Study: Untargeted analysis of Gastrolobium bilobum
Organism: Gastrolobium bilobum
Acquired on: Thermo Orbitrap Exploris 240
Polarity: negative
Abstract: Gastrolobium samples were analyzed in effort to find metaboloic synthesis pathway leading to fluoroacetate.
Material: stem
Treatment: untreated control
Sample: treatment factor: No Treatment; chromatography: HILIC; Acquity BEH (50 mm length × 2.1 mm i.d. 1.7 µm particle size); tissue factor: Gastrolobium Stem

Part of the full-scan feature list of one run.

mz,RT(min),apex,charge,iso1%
509.130,1.39,6.9e4,-,-
271.030,1.39,5.3e4,-,-
193.013,1.39,5.0e4,-,-
325.862,1.39,7.8e4,-,-
213.883,1.39,5.2e4,-,-
240.871,1.39,4.6e4,-,-
366.068,1.39,6.1e4,-,-
505.156,1.39,5.5e4,-,-
199.007,1.39,4.8e4,-,-
357.881,1.40,5.3e4,-,-
138.907,1.40,4.7e4,-,-
463.088,1.40,4.7e4,-,-
248.080,1.40,2.2e5,2,31
68.996,1.40,1.4e5,-,-
542.115,1.40,8.1e4,-,-
522.146,1.40,7.2e4,-,-
497.167,1.40,6.8e4,-,-
183.848,1.40,4.8e4,-,-
91.000,1.40,3.6e5,-,-
479.120,1.40,2.2e5,1,25
473.145,1.40,1.1e5,-,-
248.887,1.40,6.3e4,-,-
330.807,1.40,6.1e4,-,-
79.018,1.40,4.7e4,-,-
388.841,1.41,7.4e4,-,-
337.843,1.41,5.8e4,-,-
342.104,1.41,5.2e4,-,-
515.096,1.41,4.8e4,-,-
307.856,1.41,7.1e4,-,-
165.077,1.41,7.0e4,-,-
249.061,1.41,5.7e4,-,-
168.836,1.41,1.3e5,-,-
168.067,1.41,9.7e4,-,-
228.072,1.41,6.5e4,-,-
203.051,1.41,4.9e4,-,-
324.073,1.41,4.7e4,-,-
451.138,1.41,2.8e5,1,23
158.847,1.41,1.5e5,-,-
201.053,1.41,1.1e5,-,-
529.154,1.41,8.7e4,-,-
163.840,1.41,7.8e4,-,-
326.903,1.41,7.3e4,-,-
385.845,1.41,5.2e4,-,-
350.073,1.41,3.0e5,1,14
211.082,1.41,8.6e4,-,-
323.054,1.41,8.3e4,-,-
227.058,1.41,8.2e4,-,-
194.906,1.41,4.8e4,-,-
486.766,1.41,4.7e4,-,-
287.077,1.42,1.5e5,-,-
326.830,1.42,8.6e4,-,-
401.070,1.42,6.6e4,-,-
279.070,1.42,5.9e4,-,-
549.201,1.42,4.6e4,-,-
93.008,1.42,4.9e5,-,-
314.109,1.42,1.4e5,-,-
297.119,1.42,9.4e4,-,-
408.823,1.42,8.9e4,-,-
230.766,1.42,5.4e4,-,-
63.993,1.42,5.3e4,-,-
182.997,1.42,5.2e4,-,-
429.177,1.42,5.8e4,-,-
386.841,1.43,3.4e5,1,18
68.996,1.43,1.7e5,-,-
224.803,1.43,1.5e5,-,-
287.090,1.43,7.5e4,-,-
212.885,1.43,5.6e4,-,-
213.017,1.43,4.9e4,-,-
287.002,1.43,4.6e4,-,-
180.813,1.43,4.4e4,-,-
180.900,1.43,3.1e5,-,-
258.916,1.43,2.2e5,-,-
166.833,1.43,1.0e5,-,-
480.123,1.43,6.9e4,-,-
197.963,1.43,6.8e4,-,-
232.764,1.43,6.5e4,-,-
378.810,1.43,5.0e4,-,-
245.984,1.43,2.0e5,-,-
170.833,1.43,1.8e5,-,-
142.897,1.43,4.6e4,-,-
316.739,1.43,1.3e5,-,-
335.891,1.43,1.2e5,-,-
182.897,1.43,1.1e5,-,-
473.145,1.43,9.1e4,-,-
384.846,1.43,6.2e4,-,-
472.833,1.43,5.2e4,-,-
234.761,1.43,4.6e4,-,-
376.812,1.44,1.3e5,-,-
136.910,1.44,1.3e5,-,-
422.131,1.44,1.1e5,-,-
395.111,1.44,6.0e4,-,-
405.140,1.44,6.0e4,-,-
404.846,1.44,5.2e4,-,-
342.877,1.44,4.5e4,-,-
340.837,1.44,1.5e5,-,-
364.872,1.44,7.2e4,-,-
172.830,1.44,1.1e5,-,-
482.789,1.44,5.9e4,-,-
249.088,1.44,5.9e4,-,-
68.996,1.45,1.9e5,-,-
335.078,1.45,4.6e4,-,-
662.140,1.45,6.2e4,-,-
226.012,1.45,5.4e4,-,-
687.161,1.46,3.0e5,-,-
171.066,1.46,1.7e5,-,-
175.061,1.46,5.2e4,-,-
495.147,1.46,4.5e4,-,-
372.115,1.46,2.0e5,-,-
98.907,1.46,9.7e4,-,-
345.096,1.46,6.4e4,-,-
737.155,1.46,5.4e4,-,-
182.978,1.46,7.6e4,-,-
227.053,1.46,5.9e4,-,-
146.966,1.47,1.3e5,-,-
191.020,1.47,9.2e4,-,-
68.996,1.47,1.8e5,-,-
502.214,1.47,4.8e4,-,-
343.140,1.48,5.4e4,-,-
441.141,1.48,4.8e4,-,-
659.138,1.48,4.7e5,1,31
669.167,1.48,1.6e5,1,38
69.241,1.48,1.2e5,-,-
688.163,1.48,9.6e4,-,-
385.114,1.48,7.0e4,-,-
216.088,1.48,4.5e4,-,-
355.103,1.48,1.7e5,-,-
146.035,1.48,6.1e4,-,-
271.921,1.48,4.8e4,-,-
691.150,1.48,4.8e4,-,-
363.070,1.48,4.7e4,-,-
388.092,1.49,3.7e5,1,16
371.102,1.49,1.4e5,-,-
361.073,1.49,1.3e5,-,-
142.999,1.49,4.7e4,-,-
311.056,1.49,9.5e4,-,-
439.089,1.49,5.9e4,-,-
114.990,1.49,4.7e4,-,-
77.004,1.49,5.5e5,-,-
165.023,1.49,1.6e5,-,-
251.020,1.49,1.1e5,-,-
182.999,1.49,6.7e4,-,-
118.993,1.49,3.8e5,-,-
297.077,1.49,1.4e5,-,-
80.002,1.49,4.8e4,-,-
450.162,1.50,2.7e5,1,20
204.088,1.50,1.3e5,-,-
267.083,1.50,6.7e4,-,-
145.051,1.50,4.6e4,-,-
267.066,1.50,1.1e5,-,-
423.143,1.50,9.3e4,-,-
436.110,1.50,5.5e4,-,-
188.093,1.50,4.6e4,-,-
487.091,1.50,4.6e4,-,-
577.135,1.50,9.2e4,-,-
173.004,1.50,7.5e4,-,-
298.079,1.50,5.1e4,-,-
235.082,1.51,1.0e5,-,-
89.024,1.51,5.0e5,-,-
465.140,1.51,9.1e4,-,-
68.996,1.51,1.9e5,-,-
528.136,1.51,6.3e4,-,-
168.981,1.51,6.2e4,-,-
262.976,1.51,4.8e4,-,-
182.978,1.51,7.1e4,-,-
184.061,1.52,3.0e5,-,-
94.981,1.52,1.8e5,-,-
593.151,1.52,1.3e5,1,27
142.982,1.52,9.8e4,-,-
68.996,1.52,1.7e5,-,-
182.993,1.52,1.4e5,-,-
187.098,1.52,5.4e4,-,-
656.146,1.52,5.2e4,-,-
346.978,1.52,5.8e4,-,-
146.966,1.53,2.9e5,-,-
166.051,1.53,8.2e4,-,-
197.890,1.53,1.7e5,-,-
388.841,1.53,6.0e4,-,-
189.040,1.53,5.3e4,-,-
199.038,1.53,1.3e5,-,-
531.172,1.53,8.6e4,-,-
201.035,1.53,6.5e4,-,-
472.834,1.53,5.3e4,-,-
153.900,1.53,4.6e4,-,-
102.957,1.53,4.6e4,-,-
180.900,1.53,3.6e5,-,-
386.841,1.53,3.1e5,-,-
162.844,1.53,4.7e4,-,-
257.043,1.53,2.3e5,-,-
182.998,1.53,7.1e4,-,-
259.040,1.53,7.1e4,-,-
364.872,1.53,6.9e4,-,-
122.976,1.53,4.9e4,-,-
252.051,1.54,2.5e5,-,-
221.067,1.54,1.2e5,-,-
208.061,1.54,1.1e5,-,-
209.067,1.54,9.5e4,-,-
355.067,1.54,9.4e4,-,-
335.060,1.54,7.8e4,-,-
391.080,1.54,5.0e5,1,19
469.096,1.54,1.1e5,-,-
227.054,1.54,7.2e4,-,-
338.859,1.54,5.9e4,-,-
274.890,1.54,4.8e4,-,-
63.993,1.54,4.7e4,-,-
118.993,1.54,3.9e5,-,-
284.062,1.54,2.8e5,-,-
509.130,1.54,1.1e5,-,-
227.058,1.54,9.0e4,-,-
133.051,1.54,7.8e4,-,-
197.963,1.54,6.3e4,-,-
223.798,1.54,4.5e4,-,-
181.018,1.54,1.1e5,-,-
333.083,1.54,8.6e4,-,-
355.104,1.54,6.1e4,-,-
372.808,1.54,4.7e4,-,-
350.073,1.55,9.5e4,-,-
199.887,1.55,8.0e4,-,-
323.054,1.55,6.3e4,-,-
547.107,1.55,5.5e4,-,-
388.089,1.55,5.1e5,1,18
479.120,1.55,4.5e5,1,28
361.070,1.55,4.2e5,1,21
542.115,1.55,1.3e5,1,26
267.087,1.55,1.3e5,-,-
525.125,1.55,1.1e5,-,-
439.086,1.55,7.9e4,-,-
347.832,1.55,5.2e4,-,-
211.025,1.55,4.6e4,-,-
371.098,1.55,3.8e5,1,19
515.096,1.55,2.5e5,1,19
243.172,1.55,4.6e4,-,-
247.073,1.55,9.5e4,-,-
378.810,1.55,6.1e4,-,-
231.916,1.56,7.2e4,-,-
227.060,1.56,6.9e4,-,-
384.846,1.56,4.9e4,-,-
214.880,1.56,4.3e5,-,-
340.837,1.56,1.6e5,-,-
376.812,1.56,1.3e5,-,-
163.986,1.56,8.2e4,-,-
406.099,1.56,6.0e4,-,-
387.166,1.56,5.7e4,-,-
172.958,1.56,5.4e4,-,-
129.976,1.56,5.4e4,-,-
343.103,1.56,4.4e4,-,-
245.984,1.57,2.4e5,-,-
216.877,1.57,1.5e5,-,-
182.999,1.57,7.1e4,-,-
182.897,1.57,1.5e5,-,-
191.020,1.57,1.0e5,-,-
471.109,1.57,8.1e4,-,-
271.921,1.57,4.8e4,-,-
469.112,1.57,2.3e5,-,-
496.131,1.57,1.8e5,-,-
267.073,1.57,1.1e5,-,-
408.823,1.57,9.1e4,-,-
137.987,1.57,7.9e4,-,-
197.852,1.57,7.6e4,-,-
68.014,1.57,5.7e4,-,-
164.832,1.57,5.4e4,-,-
479.141,1.57,1.5e5,1,32
207.051,1.57,4.7e4,-,-
226.012,1.57,4.6e4,-,-
155.874,1.58,2.4e5,-,-
325.862,1.58,9.7e4,-,-
178.815,1.58,5.3e4,-,-
146.035,1.58,5.0e4,-,-
174.865,1.58,8.5e4,-,-
96.970,1.58,6.2e4,-,-
335.891,1.58,2.1e5,-,-
448.110,1.58,1.1e5,-,-
123.902,1.58,1.1e5,-,-
423.088,1.58,5.9e4,-,-
330.807,1.58,5.1e4,-,-
68.996,1.58,2.1e5,-,-
431.119,1.58,2.0e5,1,29
191.056,1.58,5.8e4,-,-
394.891,1.58,4.4e4,-,-
421.091,1.59,1.2e5,-,-
174.956,1.59,5.4e4,-,-
482.789,1.59,5.2e4,-,-
385.114,1.59,4.7e4,-,-
341.835,1.59,2.3e5,1,27
337.843,1.59,9.0e4,-,-
102.957,1.59,7.1e4,-,-
112.999,1.59,6.6e4,-,-
293.049,1.59,1.3e5,-,-
159.869,1.59,6.0e4,-,-
344.979,1.59,1.4e5,-,-
226.801,1.60,1.4e5,-,-
230.766,1.60,8.5e4,-,-
235.954,1.60,6.5e4,-,-
389.182,1.60,6.4e4,-,-
91.000,1.60,4.3e5,-,-
138.860,1.60,2.4e5,-,-
224.804,1.60,2.0e5,-,-
144.977,1.60,1.1e5,-,-
194.989,1.60,6.6e4,-,-
180.973,1.60,5.5e4,-,-
79.018,1.60,5.5e4,-,-
311.169,1.60,4.9e4,-,-
235.926,1.60,3.3e5,-,-
242.052,1.60,2.8e5,-,-
136.910,1.60,1.1e5,-,-
91.024,1.60,6.4e4,-,-
347.833,1.60,5.1e4,-,-
225.062,1.60,4.5e4,-,-
258.916,1.60,2.9e5,-,-
217.030,1.60,2.0e5,-,-
232.764,1.60,1.4e5,-,-
190.842,1.60,1.4e5,-,-
248.960,1.60,6.6e4,-,-
262.976,1.60,5.8e4,-,-
210.884,1.60,5.5e4,-,-
170.997,1.60,4.6e4,-,-
311.114,1.61,1.3e5,-,-
126.905,1.61,1.1e5,-,-
164.832,1.61,6.1e4,-,-
332.058,1.61,5.3e4,-,-
215.869,1.61,4.9e4,-,-
233.936,1.61,3.0e5,-,-
223.909,1.61,8.5e4,-,-
183.992,1.61,3.8e5,1,19
283.061,1.61,1.9e5,-,-
164.841,1.61,5.7e4,-,-
237.871,1.61,5.6e4,-,-
306.016,1.61,5.4e4,-,-
342.877,1.61,4.7e4,-,-
216.036,1.61,4.6e4,-,-
197.067,1.61,2.4e5,-,-
151.061,1.61,1.5e5,-,-
214.057,1.61,1.1e5,-,-
172.958,1.61,6.3e4,-,-
363.973,1.61,6.2e4,-,-
184.984,1.61,5.8e4,-,-
159.869,1.61,4.5e4,-,-
265.054,1.62,1.6e5,-,-
234.761,1.62,1.1e5,-,-
186.934,1.62,1.1e5,-,-
66.010,1.62,8.8e4,-,-
194.924,1.62,7.1e4,-,-
190.923,1.62,5.5e4,-,-
144.923,1.62,2.7e5,-,-
188.942,1.62,1.9e5,1,23
433.135,1.62,1.4e5,-,-
168.989,1.62,1.3e5,-,-
185.947,1.62,9.4e4,-,-
144.992,1.62,8.0e4,-,-
194.989,1.62,6.7e4,-,-
240.871,1.62,6.6e4,-,-
129.976,1.62,5.7e4,-,-
339.838,1.62,5.5e5,-,-
118.993,1.62,4.1e5,-,-
179.056,1.62,1.2e5,-,-
129.936,1.62,1.0e5,-,-
547.128,1.62,1.0e5,-,-
269.055,1.62,8.6e4,-,-
182.978,1.62,8.6e4,-,-
316.875,1.62,5.2e4,-,-
233.930,1.62,3.9e5,-,-
493.156,1.62,2.5e5,1,27
68.996,1.62,2.3e5,-,-
203.937,1.62,7.6e4,-,-
173.004,1.62,7.1e4,-,-
175.942,1.62,6.7e4,-,-
267.953,1.62,6.3e4,-,-
189.940,1.62,5.8e4,-,-
196.894,1.62,5.8e4,-,-
202.929,1.62,5.7e4,-,-
483.127,1.63,2.0e5,1,30
510.146,1.63,1.9e5,-,-
157.872,1.63,1.6e5,-,-
273.891,1.63,1.3e5,-,-
346.979,1.63,5.1e4,-,-
142.945,1.63,4.8e4,-,-
91.008,1.63,3.3e5,-,-
318.980,1.63,2.0e5,-,-
68.002,1.63,1.4e5,-,-
285.909,1.63,9.9e4,-,-
330.047,1.63,9.7e4,-,-
248.887,1.63,8.3e4,-,-
157.931,1.63,7.5e4,-,-
166.994,1.63,6.7e4,-,-
404.846,1.63,6.5e4,-,-
248.922,1.63,1.5e5,-,-
326.903,1.63,1.4e5,-,-
244.985,1.63,1.3e5,-,-
143.952,1.63,7.9e4,-,-
605.187,1.63,7.6e4,-,-
210.969,1.63,7.3e4,-,-
274.891,1.63,5.5e4,-,-
327.859,1.63,5.3e4,-,-
394.891,1.63,4.7e4,-,-
161.046,1.63,4.5e4,-,-
170.833,1.63,5.6e5,-,-
168.836,1.63,3.8e5,-,-
194.906,1.63,2.6e5,-,-
212.979,1.63,2.3e5,-,-
208.935,1.63,1.3e5,-,-
185.022,1.63,7.2e4,-,-
